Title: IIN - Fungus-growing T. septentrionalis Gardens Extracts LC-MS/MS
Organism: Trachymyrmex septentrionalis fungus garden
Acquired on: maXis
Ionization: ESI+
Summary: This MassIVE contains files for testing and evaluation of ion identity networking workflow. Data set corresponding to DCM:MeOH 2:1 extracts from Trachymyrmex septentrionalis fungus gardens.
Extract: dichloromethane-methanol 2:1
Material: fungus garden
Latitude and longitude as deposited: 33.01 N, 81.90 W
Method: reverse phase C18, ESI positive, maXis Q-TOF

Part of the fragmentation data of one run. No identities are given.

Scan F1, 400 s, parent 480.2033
119.0608 176
119.0872 101
155.0189 301
157.0176 82
161.0527 101
167.9932 95
185.1455 85
195.1407 84
210.0570 291
211.0609 116
228.0745 216
229.0709 111
229.9158 91
232.0433 108
242.1932 106
295.0405 85
309.1434 125
338.3241 108
341.3034 89
382.2065 199
404.1898 999
405.1911 154

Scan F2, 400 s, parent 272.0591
109.0632 397
116.0485 150
119.0518 165
130.1528 464
131.1720 165
135.1363 210
154.9915 163
155.0204 162
156.0862 175
171.0842 186
172.0816 637
172.1079 260
175.1056 186
177.1146 165
185.1357 162
211.0972 321
212.1073 150
213.1294 252
214.1295 999
215.1398 191
229.1621 160
270.3181 240

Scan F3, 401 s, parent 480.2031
100.0612 131
120.0903 174
133.0738 110
136.0188 109
155.0142 626
157.0169 141
174.1352 133
209.1243 120
210.2007 121
225.1601 149
228.0681 334
253.0227 114
296.2908 294
339.3142 140
353.2708 126
369.3684 106
371.7975 124
376.3215 129
393.2647 154
404.1862 999
405.1724 273
478.3030 123

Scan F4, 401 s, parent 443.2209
100.0418 145
102.0903 61
119.0616 100
127.1443 63
145.1066 86
155.0159 999
156.0100 60
187.1171 67
190.1248 69
210.0557 107
236.1237 79
237.1402 61
254.1773 70
272.0602 507
283.2640 249
284.2707 62
300.2951 67
340.2988 111
340.3260 145
341.3293 108
382.2068 109
440.4120 227

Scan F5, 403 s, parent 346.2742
95.0841 118
96.0425 129
105.0722 999
107.0480 165
109.1035 347
113.0974 125
115.0551 212
117.0751 124
119.0874 314
128.0131 130
142.0744 119
152.0747 143
164.1172 125
172.1231 125
183.1117 113
187.1115 245
193.1248 132
230.0481 138
238.1131 172
247.1104 149
263.0305 240
344.3320 124

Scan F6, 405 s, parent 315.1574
95.0840 176
102.0469 113
133.0529 107
155.0858 96
166.9890 79
170.9965 130
178.0895 84
179.1051 147
179.9954 110
183.0948 88
188.1073 104
192.9608 142
193.1571 97
221.0624 93
234.1983 121
245.0766 999
246.0842 77
256.2594 139
260.0201 104
276.1399 105
286.1315 116
295.2872 94

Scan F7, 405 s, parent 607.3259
121.0800 33
167.0863 26
170.9783 25
171.0096 25
177.0848 28
221.1237 54
240.0886 25
245.0746 439
246.0824 95
252.1676 28
284.2602 26
314.2054 27
315.0971 47
315.1505 999
316.1542 151
317.1860 31
328.1575 25
351.1735 27
403.3185 27
487.2858 40
605.3787 51
605.4431 57

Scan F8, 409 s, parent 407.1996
102.0479 56
103.0558 70
105.0346 999
105.0701 875
106.0389 123
106.0754 55
135.0852 40
157.1054 42
183.1087 45
191.1444 117
192.1500 67
223.1097 69
225.0880 135
239.1479 97
251.1109 403
252.1160 61
268.1157 42
303.1457 301
304.1347 52
318.2068 49
329.1578 121
402.3082 42

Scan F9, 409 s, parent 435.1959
105.0339 999
121.0557 136
137.0608 282
138.1310 129
152.0609 156
153.0550 113
172.1397 151
195.1214 160
197.9514 140
198.1599 144
200.1027 135
203.1655 151
229.0799 205
229.1086 111
239.1474 145
259.0261 133
276.2312 111
293.1195 135
308.1155 142
360.0794 161
387.1571 149
418.2357 140

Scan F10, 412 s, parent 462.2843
107.0539 80
121.0946 70
130.0448 71
147.1200 117
148.0759 75
163.1098 122
167.9984 129
181.1227 356
182.1405 79
189.1006 87
208.1328 324
235.0616 77
236.1657 82
238.2322 77
287.2498 97
290.1373 159
339.7733 79
350.1565 156
402.2669 199
403.2558 196
418.2070 198
462.2809 999

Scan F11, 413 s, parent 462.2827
111.0830 211
111.1135 206
133.1064 170
155.0926 154
163.1412 260
167.9855 530
168.0101 268
181.1252 607
191.1021 203
208.1360 280
213.0606 172
223.0421 165
226.1524 339
244.0553 172
269.0927 162
294.1846 169
342.2527 213
350.1698 272
365.3157 206
402.2804 282
418.2282 179
462.2846 999

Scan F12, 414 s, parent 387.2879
95.0838 432
107.0899 807
119.0903 432
135.0793 345
151.0327 305
151.1104 414
189.1403 297
213.1610 445
223.0673 327
225.0499 366
304.1886 349
341.1839 305
347.2281 397
354.1707 379
355.2498 423
360.2026 384
369.2576 999
369.2880 345
370.2878 571
372.0459 493
375.1884 297
385.2520 406

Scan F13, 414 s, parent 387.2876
100.0816 110
139.0548 71
149.0318 65
161.1436 97
167.9924 121
175.1119 73
201.0808 60
213.1576 80
214.1667 76
228.1570 77
239.0315 56
252.8946 71
260.2063 82
304.1613 59
323.2433 60
359.1884 116
359.2138 66
369.2798 475
371.0899 69
372.2016 95
385.3189 61
387.2857 999

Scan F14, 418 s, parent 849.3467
106.0736 97
109.1019 88
144.0950 79
176.0857 69
259.1148 84
284.1798 91
291.1661 87
299.2547 107
309.2806 115
387.2973 139
407.2569 115
450.1652 72
471.1816 75
488.1827 122
560.3553 87
613.4186 69
625.2540 106
677.2631 71
712.3082 93
846.8464 70
847.4255 116
849.3436 999

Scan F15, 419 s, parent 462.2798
147.1073 432
148.1175 432
159.1195 370
167.9912 999
210.1348 401
219.0739 342
227.1560 401
230.1151 429
231.2167 456
241.1202 335
244.1546 335
247.1075 373
290.1353 639
305.9484 390
327.2309 349
341.1878 453
342.2341 795
350.1479 615
387.2733 335
402.2517 677
403.2769 394
428.3097 384

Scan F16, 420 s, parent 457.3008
150.0128 118
151.0416 115
163.1262 188
167.9962 170
183.0755 150
190.0361 113
193.0964 123
199.1436 131
200.0212 143
208.1350 359
211.1228 123
226.1409 192
229.1419 254
239.0795 144
239.1034 175
275.1101 121
313.2056 168
359.1932 215
361.2036 121
414.2453 125
454.2226 117
457.2974 999

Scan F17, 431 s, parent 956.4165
155.0733 999
156.0773 80
157.0769 31
173.0805 108
241.1073 333
242.1130 58
259.1190 298
277.1351 31
327.1472 249
328.1460 42
345.1602 225
363.1581 28
413.1804 148
414.1824 43
431.1931 114
432.2043 35
499.2215 55
517.2218 67
518.2292 31
535.2313 27
585.2640 42
603.2709 41

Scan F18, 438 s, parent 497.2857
139.0769 999
149.0607 300
153.1247 218
162.1476 215
167.0693 630
167.9977 223
181.0904 207
185.0621 543
185.0743 525
203.1488 246
221.1545 207
227.1926 225
241.1438 213
253.1732 282
281.2304 305
323.1668 410
362.2079 246
385.1505 241
394.2744 277
412.1844 236
435.2715 320
495.2802 500

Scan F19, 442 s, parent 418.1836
147.1123 23
152.9711 24
168.1449 22
179.0685 20
183.1555 22
186.0402 21
191.1427 999
191.1913 49
192.1470 99
212.0525 20
228.0524 35
252.1487 121
253.1334 29
268.0763 97
268.2155 23
269.0832 25
269.1158 28
306.2365 21
310.2275 20
328.1691 24
363.3418 20
418.1819 604

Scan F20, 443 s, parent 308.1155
95.0936 63
96.0952 65
97.0982 53
109.1303 82
123.1171 49
135.1149 50
136.1180 50
140.1123 60
149.1343 58
166.9851 58
167.9923 999
169.0001 52
169.9897 74
177.1569 83
182.0135 57
189.1620 52
196.1678 72
197.0739 53
203.1624 54
204.0902 51
209.1884 55
266.1389 71

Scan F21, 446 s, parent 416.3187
95.0984 41
103.0493 34
120.0867 999
120.1248 34
121.0589 53
121.0924 106
121.1184 46
131.0569 124
139.0728 50
149.0585 65
149.0679 74
150.0672 55
161.1445 57
162.1073 39
166.0905 378
167.0751 62
170.9877 42
191.1565 34
196.1942 39
229.9019 35
253.0438 50
370.2658 36

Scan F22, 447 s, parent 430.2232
95.0986 677
97.1045 495
120.0855 447
130.9751 384
140.1116 629
145.1053 500
148.0878 360
157.1072 533
161.0959 427
170.1146 355
172.9964 394
179.1198 821
217.1951 413
306.1194 375
307.2807 437
313.1061 365
345.1797 394
362.2276 447
427.3002 403
427.4152 413
428.2936 447
430.2194 999

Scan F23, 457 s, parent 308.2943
95.0720 413
107.0824 397
109.0962 389
112.0772 334
114.0876 448
119.0726 362
121.0343 377
123.1142 334
128.1052 582
142.1154 346
156.1418 409
168.8766 417
185.1791 393
190.1167 409
196.1778 354
198.1649 405
198.1856 908
199.1602 362
210.1848 409
226.2192 999
245.2171 401
272.1199 346

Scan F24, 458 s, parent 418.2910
105.0657 136
109.0979 73
117.0697 84
120.0657 81
120.0804 214
121.0671 79
121.1024 128
133.0810 93
134.9778 75
143.1056 75
166.0633 73
167.0799 93
168.0112 87
178.0783 67
211.1608 76
256.2173 71
286.0465 69
306.1549 137
306.1840 193
364.0824 168
416.2737 109
418.2961 999

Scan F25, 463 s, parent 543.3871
106.0597 10
145.0944 13
187.1118 10
191.1377 12
201.0405 12
247.2102 11
263.0281 14
264.0921 12
264.1225 21
287.1414 13
291.1433 11
302.2065 12
304.1057 10
337.2522 15
356.1406 15
377.1819 11
434.2523 34
487.2655 12
523.3940 13
541.3550 23
541.3813 31
543.3847 999

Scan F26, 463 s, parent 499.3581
135.0787 324
137.0444 288
139.1089 280
150.1395 369
184.1069 280
197.1407 314
199.9706 641
206.0969 275
209.1565 243
213.9946 264
217.1071 599
218.1183 395
247.2109 999
253.1799 254
285.2910 301
299.2029 309
334.2490 319
335.2192 965
336.2302 662
344.2126 238
387.2235 625
448.1604 235

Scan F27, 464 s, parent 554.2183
133.0615 21
161.0944 197
162.0990 27
207.0294 30
223.0644 99
225.0396 66
225.0900 46
239.1410 999
240.1430 151
241.1462 30
267.0000 27
281.0520 30
285.0080 52
299.0638 73
316.0818 54
355.0744 47
356.0685 29
356.1155 52
357.0681 21
387.2292 21
498.1569 49
554.2184 127

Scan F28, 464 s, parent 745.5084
95.0878 138
105.0767 152
161.1272 104
184.0745 80
279.1343 83
309.2830 203
310.2847 122
311.2950 146
332.1205 95
365.1698 82
436.1795 999
437.1598 91
437.1999 136
437.3387 113
438.1901 91
483.4177 82
575.4919 89
577.4409 82
603.4431 89
603.5453 98
604.5528 106
743.5380 111

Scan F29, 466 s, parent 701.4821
97.1155 24
195.0045 24
211.1145 24
291.1736 53
295.2126 31
309.2894 31
310.2815 59
310.3215 51
311.3256 26
331.2253 23
360.3140 26
375.3003 41
376.2881 29
389.2904 28
394.3050 31
453.2237 24
561.4902 24
643.4028 47
643.4383 42
659.3094 38
699.4507 24
701.4825 999

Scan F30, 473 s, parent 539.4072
95.0901 29
107.0896 17
109.1110 17
156.1125 16
163.0389 27
167.9938 27
173.0848 16
188.0909 18
195.0982 19
218.1172 15
256.2574 16
262.1068 24
281.2968 18
282.2823 36
283.2755 23
310.3152 17
373.1424 83
446.3315 15
451.3703 24
521.4011 248
522.4037 107
539.4085 999

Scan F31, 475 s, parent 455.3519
109.1052 100
145.0996 93
149.0966 109
167.0715 75
175.0201 81
186.0574 79
189.1757 113
191.0316 78
229.1424 81
233.1902 187
242.1400 84
251.1651 105
283.2257 86
307.2974 73
353.2441 75
437.3306 999
438.3361 246
439.2988 75
452.4035 73
452.4413 79
453.2973 96
453.3525 86

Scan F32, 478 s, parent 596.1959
105.0691 93
135.0843 93
159.0820 96
175.1153 246
191.1464 999
191.1769 105
192.1434 94
224.1446 94
269.1529 200
291.1733 121
311.1621 157
311.2910 111
323.2081 99
353.2549 134
361.1409 155
383.2224 264
423.2855 148
446.0910 438
447.0923 157
448.1063 96
540.1380 226
596.1951 924

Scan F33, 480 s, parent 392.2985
100.1137 58
111.0295 140
112.0450 43
113.0032 40
125.0452 55
156.0961 49
157.1015 46
161.1304 47
167.9978 39
181.0001 40
181.0983 66
195.1184 999
196.1245 124
223.1159 41
249.1665 97
252.1812 38
273.1798 47
275.1819 90
293.1947 233
294.2009 60
326.1701 38
327.2544 47

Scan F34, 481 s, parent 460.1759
103.0543 135
133.0360 95
142.0793 76
149.1304 74
167.9964 108
209.1339 374
220.0887 79
222.1009 195
234.1171 80
237.1268 999
238.1281 313
264.2347 76
275.2382 105
293.1906 307
331.2913 131
356.0858 75
356.1262 195
358.1026 144
435.1116 84
457.3561 92
458.4869 115
460.1714 203

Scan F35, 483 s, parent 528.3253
105.0345 137
105.0696 602
106.0731 230
159.0826 125
166.0723 122
167.0865 162
179.0629 124
185.0748 160
195.0852 169
207.0788 122
209.1303 999
210.1368 153
251.1445 378
283.2498 170
301.1669 134
314.2660 125
329.1888 320
340.1032 126
360.3335 370
362.0649 816
405.2321 137
446.2105 125

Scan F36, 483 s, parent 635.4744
137.0471 39
145.0987 21
211.0983 247
212.1048 47
238.2153 30
256.2274 519
257.2309 134
258.2385 32
270.2411 124
271.1141 36
271.2442 40
272.1227 22
284.2592 76
299.2519 25
353.1121 31
494.4571 999
495.4619 446
496.4629 70
554.4073 26
576.3904 43
577.3868 22
633.4050 30

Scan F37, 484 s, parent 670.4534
99.0808 67
115.0882 58
131.0863 54
149.0960 45
233.1691 64
242.1047 48
310.3096 206
320.1390 45
352.2853 47
362.3407 92
363.2585 74
390.2518 60
505.3247 63
505.3568 53
529.4251 248
530.4262 61
531.4309 52
621.4110 60
667.5095 44
667.5632 103
668.4615 50
670.4512 999

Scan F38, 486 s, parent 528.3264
105.0695 999
105.1235 218
106.0702 230
109.0560 187
137.1307 148
139.0831 151
153.0264 153
163.0313 145
163.1176 142
168.0824 142
177.1244 145
185.0817 276
190.0341 151
212.1445 156
222.0079 145
255.2033 160
268.2574 164
319.1819 155
355.1924 184
362.0987 147
363.3527 148
390.1285 153

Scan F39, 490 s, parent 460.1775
145.0974 31
159.0822 45
161.0939 23
167.9908 20
181.0687 27
189.1276 430
190.1302 34
195.0831 34
197.0988 40
208.0932 31
209.0952 36
222.1037 27
223.1085 30
237.1269 999
238.1313 170
239.1329 20
300.0526 21
356.1083 42
404.1121 349
405.1124 122
406.1090 43
460.1773 239

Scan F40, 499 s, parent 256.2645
102.0919 60
105.0695 53
116.1017 120
119.0883 74
130.1244 114
138.1508 54
143.0908 54
146.0635 68
157.0873 61
158.1562 59
166.9857 24
168.0006 75
171.1110 56
177.1022 60
200.2045 58
212.2339 64
223.0454 42
254.2548 49
256.2654 999

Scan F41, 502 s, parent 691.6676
109.1081 50
133.1095 57
161.1315 50
256.2690 157
312.3260 49
326.3411 205
326.3808 64
327.3513 70
338.3465 489
339.3510 158
352.3677 109
354.3306 62
354.3698 63
364.3621 999
365.3619 394
523.4600 50
549.4976 321
550.4990 152
551.5029 184
552.5097 112
577.2480 52
689.4254 58

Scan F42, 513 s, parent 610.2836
147.1118 28
189.1269 97
217.1184 26
217.1591 125
259.1570 32
276.1588 40
277.1626 39
281.1535 56
282.1617 26
295.2051 999
296.2078 191
297.2155 40
309.1721 24
322.1631 37
336.1844 46
356.1126 98
358.1062 24
415.2884 23
443.2893 44
554.2319 25
607.4408 40
610.2795 271

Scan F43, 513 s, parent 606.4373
105.0683 83
173.1272 82
189.1260 142
190.1263 100
217.1222 355
217.1552 124
234.1443 114
235.1326 189
258.1439 608
276.1573 999
295.2024 988
322.1613 684
323.1613 120
336.1726 368
337.1787 120
356.1175 123
364.1670 220
434.2845 388
435.2859 257
443.3061 94
494.2937 106
606.4316 554

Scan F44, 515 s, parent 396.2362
119.0902 161
123.1238 210
132.0869 152
147.1490 144
148.1208 172
152.0164 781
167.9934 171
169.9888 684
175.1458 243
203.1815 244
228.0530 166
270.2328 157
270.2809 387
271.2724 163
284.1156 174
338.3778 161
340.1673 918
341.1706 244
353.3803 193
377.1978 150
394.2459 150
396.2366 999

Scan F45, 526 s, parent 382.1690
96.0049 12
117.0676 21
137.0412 13
165.9801 234
166.9864 198
167.9759 16
168.9813 17
199.9670 999
200.9700 86
201.9623 107

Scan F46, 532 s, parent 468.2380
147.0785 69
161.1062 16
161.1284 34
163.1501 14
174.1030 17
175.1139 40
176.1201 18
189.1286 999
190.1317 94
191.1375 19
231.1707 20
245.1957 38
300.0507 65
301.1576 14
301.2578 22
356.1129 73
412.1776 465
413.1750 79
414.1782 21
415.1783 16
466.4412 15
468.2440 104

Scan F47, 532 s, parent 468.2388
109.1056 31
127.0516 20
147.0806 74
161.1396 29
167.9794 34
168.0469 24
175.0099 37
175.1174 55
189.1294 999
189.1753 29
190.1298 103
191.1328 23
191.1829 23
231.1737 40
245.1647 21
300.0513 72
356.1149 62
412.1776 302
413.1893 97
414.1788 48
415.1724 28
468.2332 83

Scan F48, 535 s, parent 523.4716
109.1031 109
136.0148 109
141.0692 65
147.1124 70
149.1366 61
151.1546 61
167.9933 999
168.9997 122
192.1845 95
213.1621 68
251.1696 77
260.2470 57
284.3007 67
287.1179 85
313.1595 89
327.9844 73
329.2001 63
505.2992 58
509.3712 65
509.4425 66
521.4885 75
523.4753 143

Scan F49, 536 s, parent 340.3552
102.0956 32
107.0887 48
115.0914 18
116.1036 27
122.8306 18
130.1140 17
139.1095 19
166.9828 21
167.9822 17
170.0988 18
184.1097 23
256.2572 999
256.3227 18
257.0660 17
257.2605 150
258.2555 20
275.2479 19
298.3016 23
299.9981 28
338.1972 17
338.3335 101
340.3511 948

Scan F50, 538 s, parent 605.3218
98.9840 48
128.9246 74
130.9386 89
135.1157 25
152.9573 29
161.1311 27
167.9905 43
170.9692 999
171.9676 41
172.9651 114
177.0921 42
178.0874 32
181.0441 459
182.0442 54
194.9234 35
199.0583 27
213.0149 193
214.0210 25
259.1215 34
337.2366 24
603.4129 35
603.4514 46

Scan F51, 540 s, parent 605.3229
128.9222 128
130.9356 120
139.0580 41
163.0015 38
167.9928 70
170.9695 999
171.9681 42
172.9664 149
178.0931 51
181.0434 865
188.0318 51
194.9268 72
213.0154 239
214.0181 38
341.0733 73
391.2543 59
396.1412 219
397.1447 81
437.1946 39
439.1837 43
603.4772 70
603.5480 53

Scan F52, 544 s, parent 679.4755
105.0667 299
109.1020 325
123.1157 197
133.1046 173
145.1041 197
147.1201 235
149.1375 232
189.1666 173
201.1645 310
223.0732 574
225.0915 999
226.0927 176
228.1074 186
251.1112 497
335.1936 602
336.2122 205
409.2737 210
465.3242 267
535.4667 265
536.4668 220
537.4998 186
538.4888 278

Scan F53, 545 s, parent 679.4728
95.0833 345
123.1152 231
161.1291 321
173.1257 193
183.0794 227
187.0741 354
187.1474 199
225.0875 594
226.0856 241
227.1006 454
239.2336 212
251.0986 499
252.1016 211
317.1878 239
335.1897 367
465.3240 290
521.4574 247
522.4548 252
535.4588 999
536.4625 268
537.4761 706
538.4787 194

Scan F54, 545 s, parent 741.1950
147.0670 231
149.0443 316
167.0569 243
221.0834 132
225.0460 267
239.0952 179
267.0002 152
281.0532 790
282.0525 276
285.0143 273
299.0629 999
300.0610 250
301.0560 113
326.9649 166
341.0215 452
342.0169 159
344.9742 239
355.0731 177
359.0282 646
415.0345 320
429.0864 117
434.2993 135

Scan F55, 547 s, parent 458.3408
107.0819 14
142.0632 15
149.1270 16
159.1229 15
161.1420 11
169.9859 12
189.0726 13
201.1665 11
203.1709 15
211.1458 16
220.1129 999
221.1150 149
222.1183 27
227.1846 13
251.1686 15
295.1454 11
301.0138 12
315.2857 31
375.2415 77
376.2579 19
390.3817 15
458.3382 141

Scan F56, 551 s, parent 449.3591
109.1246 123
123.1169 188
137.1353 160
165.0817 137
167.9923 163
196.1163 300
202.1572 165
207.0780 129
211.0740 116
217.1999 118
224.1456 999
225.1502 134
226.1458 146
238.1514 158
245.2270 174
265.2043 139
281.2139 255
324.9932 130
341.0445 127
400.4134 120
433.1026 118
447.3573 280

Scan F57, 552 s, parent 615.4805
123.0772 19
151.0737 29
177.0897 999
178.0917 60
179.1047 41
191.1055 43
193.1206 349
194.1244 29
195.0653 63
197.0781 26
209.1527 24
221.1084 32
223.0621 48
237.1528 25
309.2025 102
310.2122 25
337.2346 181
338.2385 39
469.3553 73
470.3546 33
497.3899 20
498.3981 22

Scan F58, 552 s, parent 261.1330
148.0716 50
149.0441 88
185.0981 60
203.1386 111
231.1460 111
259.2022 83
261.1335 999

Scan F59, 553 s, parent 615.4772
141.0552 44
149.0612 77
151.0770 88
169.0497 175
169.0841 91
177.0883 999
178.0902 142
179.1028 57
193.1199 540
194.1192 61
195.0637 272
196.0689 70
197.0788 111
223.0654 157
241.0715 285
265.1741 97
309.2032 156
310.2074 73
337.2337 329
353.2666 88
381.2749 43
469.3466 156

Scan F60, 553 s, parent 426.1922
107.0833 162
133.0986 173
135.1151 179
139.1119 393
147.0800 290
161.1270 176
167.9910 207
179.1861 176
185.1111 371
187.1250 176
193.2175 179
203.1309 602
258.2355 219
273.2289 160
311.1708 164
314.0786 373
315.0706 185
356.1151 435
357.1155 178
424.3198 999
424.3908 214
426.1911 790

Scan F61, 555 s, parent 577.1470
159.0793 31
159.1138 45
165.9801 76
167.9938 42
173.1315 96
187.1129 781
188.1153 62
201.1647 88
215.1815 119
229.1600 75
243.1760 350
244.1827 82
261.1316 104
354.0998 202
354.1888 30
355.1014 52
382.1668 78
396.1473 38
410.1634 999
411.1676 256
412.1700 70
577.1514 171

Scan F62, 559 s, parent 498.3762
105.0343 67
115.0664 78
129.0700 771
130.0725 117
135.0232 139
136.0318 68
137.0422 999
138.0443 105
163.0610 110
167.9907 140
182.1104 77
201.1534 60
207.1176 981
208.1242 82
224.1489 58
231.1711 70
241.1053 215
242.1019 125
247.1587 56
254.2403 59
331.3192 57
394.3888 72

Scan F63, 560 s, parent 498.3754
97.1019 41
104.0517 30
105.0332 51
129.0702 501
129.1145 29
130.0743 37
133.1058 35
137.0427 637
138.0478 56
163.0550 79
167.9943 46
171.0195 29
180.1490 29
207.1174 999
208.1216 148
223.1260 48
239.0869 45
241.1031 250
242.1113 32
251.0469 41
383.2560 31
496.4706 60
